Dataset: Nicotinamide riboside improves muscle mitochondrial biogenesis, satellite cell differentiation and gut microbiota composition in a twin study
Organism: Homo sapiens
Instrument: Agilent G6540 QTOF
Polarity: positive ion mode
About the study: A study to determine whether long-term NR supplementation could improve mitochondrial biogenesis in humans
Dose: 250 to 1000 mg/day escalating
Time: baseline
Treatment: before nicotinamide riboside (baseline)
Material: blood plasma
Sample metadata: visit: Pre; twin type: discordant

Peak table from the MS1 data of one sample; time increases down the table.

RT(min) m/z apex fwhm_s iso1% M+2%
11.93 396.357 5.9e2 16 - -
11.93 234.097 5.7e2 6 - -
11.93 422.341 4.9e2 6 - -
11.93 272.257 4.6e2 16 - -
11.93 239.206 3.8e2 3 - -
11.93 295.227 3.7e2 6 - -
11.94 199.130 1.1e3 9 - -
11.94 322.284 9.5e2 22 - -
11.94 352.315 5.4e2 9 - -
11.94 144.137 4.6e2 31 - -
11.94 392.340 4.6e2 8 - -
11.94 1229.012 4.3e2 24 - -
11.94 341.355 4.0e2 6 - -
11.94 306.279 3.9e2 10 - -
11.95 365.341 5.3e2 9 - -
11.95 167.118 5.1e2 6 - -
11.96 394.164 8.6e2 13 - -
11.96 279.158 7.4e2 8 - -
11.96 206.191 6.7e2 15 - -
11.96 230.175 6.7e2 6 - -
11.96 364.307 6.4e2 7 - -
11.96 466.371 3.9e2 4 - -
11.97 214.180 9.7e2 17 - -
11.97 746.561 4.9e2 53 - -
11.97 125.070 4.2e2 12 - -
11.98 325.200 6.7e2 6 - -
11.98 484.403 6.6e2 10 - -
11.98 153.102 4.3e2 24 - -
11.98 383.397 4.2e2 6 - -
11.99 213.137 8.7e2 5 - -
11.99 209.164 7.8e2 15 - -
11.99 337.324 7.4e2 10 - -
11.99 392.291 4.4e2 17 - -
11.99 182.139 4.0e2 4 - -
11.99 163.130 3.8e2 5 - -
11.99 364.140 3.7e2 13 - -
12.00 227.174 2.0e3 27 - -
12.00 394.314 5.5e2 6 - -
12.00 498.398 5.1e2 7 - -
12.00 290.288 4.9e2 5 - -
12.00 223.987 4.6e2 15 - -
12.00 172.099 4.2e2 4 - -
12.00 367.376 3.8e2 9 - -
12.01 422.349 5.9e2 18 - -
12.01 224.127 5.1e2 8 - -
12.01 547.400 5.0e2 35 49 -
12.01 542.426 4.2e2 22 - -
12.02 114.065 8.8e2 14 - -
12.02 708.509 5.2e2 14 - -
12.02 170.153 4.4e2 15 - -
12.02 147.091 3.7e2 15 - -
12.03 199.128 1.1e3 7 - -
12.03 62.929 8.2e2 15 - -
12.03 258.208 6.1e2 8 - -
12.03 199.178 5.6e2 6 - -
12.03 197.127 5.0e2 8 - -
12.03 359.093 4.0e2 4 - -
12.03 1229.004 3.7e2 7 - -
12.04 392.287 4.8e2 20 - -
12.04 352.323 4.5e2 8 - -
12.05 318.319 4.2e2 4 - -
12.06 223.217 8.4e2 4 - -
12.06 234.096 6.3e2 6 - -
12.06 240.199 5.2e2 5 - -
12.06 127.086 4.7e2 7 - -
12.07 107.070 8.2e2 4 - -
12.07 213.142 7.8e2 6 - -
12.07 629.503 4.9e2 13 - -
12.07 211.170 4.8e2 7 - -
12.07 356.076 4.4e2 10 - -
12.08 300.203 7.8e2 12 - -
12.08 498.414 5.5e2 8 - -
12.08 379.305 4.1e2 5 - -
12.08 171.101 3.8e2 4 - -
12.08 209.201 3.7e2 8 - -
12.08 300.289 3.7e2 13 - -
12.09 496.337 5.7e2 4 - -
12.09 283.177 5.5e2 12 - -
12.09 406.202 5.4e2 57 - -
12.09 410.346 5.0e2 16 - -
12.09 174.127 4.8e2 7 - -
12.09 182.135 4.3e2 7 - -
12.09 716.549 4.2e2 21 - -
12.09 150.075 4.1e2 7 - -
12.09 170.129 4.0e2 10 - -
12.09 256.227 3.8e2 10 - -
12.10 155.117 9.9e2 4 - -
12.10 230.176 4.7e2 5 - -
12.10 298.047 4.3e2 10 - -
12.11 347.314 5.9e2 16 - -
12.11 325.201 5.2e2 12 - -
12.11 178.122 4.4e2 8 - -
12.11 258.224 4.0e2 7 - -
12.11 582.478 3.9e2 4 - -
12.12 209.165 6.6e2 9 - -
12.12 453.343 3.9e2 10 - -
12.12 711.204 3.8e2 5 - -
12.13 616.469 3.9e2 7 - -
12.14 385.349 9.2e2 23 - -
12.14 72.044 7.7e2 10 - -
12.14 422.344 6.4e2 9 - -
12.15 224.131 7.1e2 10 - -
12.15 294.254 5.1e2 9 - -
12.15 183.148 4.8e2 8 - -
12.15 337.141 4.3e2 7 - -
12.15 306.279 4.1e2 18 - -
12.16 334.308 7.4e2 20 - -
12.16 157.169 6.4e2 15 - -
12.16 256.261 5.9e2 4 - -
12.16 185.165 5.5e2 5 - -
12.16 112.039 4.8e2 9 - -
12.16 340.285 4.2e2 7 - -
12.16 456.358 3.7e2 6 - -
12.17 111.092 8.0e2 4 - -
12.17 138.101 7.8e2 9 - -
12.17 711.216 4.6e2 4 - -
12.17 255.206 4.4e2 6 - -
12.17 178.124 4.1e2 4 - -
12.18 178.159 6.8e2 21 - -
12.18 484.398 5.3e2 5 - -
12.18 171.101 4.0e2 6 - -
12.18 437.366 3.7e2 7 - -
12.19 149.071 6.8e2 4 - -
12.19 133.076 6.6e2 12 - -
12.19 240.199 6.0e2 4 - -
12.19 279.161 5.2e2 8 - -
12.19 508.548 4.3e2 4 - -
12.20 100.111 5.7e2 7 - -
12.21 352.319 5.4e2 15 - -
12.21 200.167 4.1e2 7 - -
12.21 1229.011 4.0e2 13 - -
12.22 226.122 6.0e2 15 - -
12.22 164.143 5.7e2 8 - -
12.22 256.225 4.7e2 6 - -
12.22 528.423 4.6e2 9 - -
12.22 297.243 4.4e2 10 - -
12.22 211.141 3.8e2 12 - -
12.22 258.203 3.8e2 13 - -
12.23 349.294 4.4e2 16 - -
12.23 344.228 4.3e2 15 - -
12.23 396.354 4.1e2 8 - -
12.24 251.152 6.1e2 12 - -
12.24 166.122 5.2e2 11 - -
12.24 290.284 5.0e2 9 - -
12.24 224.177 4.4e2 6 - -
12.24 125.070 3.9e2 10 - -
12.24 116.071 3.8e2 10 - -
12.25 213.142 8.6e2 8 - -
12.25 280.241 4.0e2 6 - -
12.26 225.159 5.7e2 9 - -
12.26 124.039 5.6e2 7 - -
12.26 216.195 4.5e2 18 - -
12.26 115.086 4.4e2 4 - -
12.26 169.131 3.9e2 5 - -
12.27 227.174 1.6e3 9 - -
12.27 498.403 6.5e2 13 - -
12.27 178.157 5.6e2 2 - -
12.27 341.132 4.6e2 8 - -
12.27 364.142 4.5e2 8 - -
12.27 227.211 4.5e2 4 - -
12.28 283.281 4.7e2 25 - -
12.28 542.433 4.2e2 7 - -
12.28 382.334 4.2e2 4 - -
12.29 121.089 5.7e2 48 - -
12.29 147.057 3.7e2 6 - -
12.30 645.499 5.4e2 9 - -
12.31 145.076 6.6e2 12 - -
12.31 213.196 6.3e2 12 - -
12.31 268.227 5.2e2 14 - -
12.31 74.096 5.1e2 10 - -
12.31 165.111 4.7e2 6 - -
12.31 234.095 4.4e2 2 - -
12.33 283.178 7.7e2 6 - -
12.33 280.202 4.5e2 4 - -
12.33 297.241 4.4e2 7 - -
12.33 197.126 3.7e2 6 - -
12.34 252.175 4.3e2 4 - -
12.34 1229.020 4.1e2 6 - -
12.35 300.290 4.1e2 7 - -
12.36 213.139 6.0e2 4 - -
12.36 235.133 4.4e2 12 - -
12.36 452.354 3.8e2 7 - -
12.37 484.384 6.3e2 7 - -
12.37 211.172 5.7e2 8 - -
12.37 629.502 4.9e2 15 - -
12.37 542.424 4.2e2 4 - -
12.37 178.122 4.1e2 6 - -
12.38 528.426 5.0e2 3 - -
12.38 107.070 4.8e2 14 - -
12.38 152.120 4.6e2 4 - -
12.39 251.158 5.3e2 6 - -
12.39 313.326 4.8e2 6 - -
12.39 200.163 4.5e2 10 - -
12.39 398.374 4.2e2 4 - -
12.39 396.359 4.0e2 3 - -
12.40 385.352 6.5e2 10 - -
12.40 367.375 3.9e2 17 - -
12.40 520.336 3.8e2 6 - -
12.40 392.291 3.7e2 5 - -
12.41 193.143 7.7e2 4 - -
12.41 294.251 5.9e2 5 - -
12.41 688.520 5.0e2 35 - -
12.41 196.128 4.3e2 6 - -
12.41 341.355 3.9e2 6 - -
12.42 453.351 5.4e2 12 - -
12.42 407.338 5.0e2 4 - -
12.43 256.172 4.7e2 7 - -
12.43 123.055 4.1e2 6 - -
12.46 226.123 5.4e2 10 - -
